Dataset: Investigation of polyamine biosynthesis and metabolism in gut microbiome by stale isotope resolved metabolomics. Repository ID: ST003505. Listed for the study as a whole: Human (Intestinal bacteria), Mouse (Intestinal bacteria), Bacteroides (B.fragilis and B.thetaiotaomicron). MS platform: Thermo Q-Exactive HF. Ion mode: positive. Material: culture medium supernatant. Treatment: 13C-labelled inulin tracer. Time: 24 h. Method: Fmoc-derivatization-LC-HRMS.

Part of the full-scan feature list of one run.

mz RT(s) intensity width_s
80.050 192 1.1e6 6
149.045 192 5.6e5 6
144.175 192 6.4e5 7
130.154 192 6.1e5 9
164.070 192 2.1e6 7
101.096 192 1.8e6 4
209.006 192 6.0e5 9
81.070 193 2.2e6 2
135.117 193 1.4e6 12
97.065 193 5.2e5 48
300.198 193 2.8e6 5
121.101 193 8.7e5 7
146.060 193 3.1e6 7
136.021 193 1.7e6 3
101.097 193 1.5e6 2
130.123 193 6.4e5 5
327.201 194 8.6e5 5
182.100 194 7.5e5 7
232.021 194 7.3e5 8
113.096 194 6.9e5 4
137.060 194 6.8e5 41
251.096 194 7.0e5 7
251.082 194 3.0e6 7
344.227 194 1.5e6 5
88.113 194 7.3e5 6
75.027 194 6.3e5 12
85.065 195 9.6e5 4
272.185 195 2.1e6 5
130.154 196 6.5e5 6
136.021 196 1.8e6 8
88.113 196 7.2e5 2
193.018 197 9.4e5 9
130.123 197 7.3e5 5
181.105 197 6.3e5 7
182.108 197 3.2e6 7
101.096 197 1.7e6 2
121.065 197 2.9e6 8
81.070 197 2.0e6 2
180.102 198 3.1e6 7
80.050 198 1.0e6 3
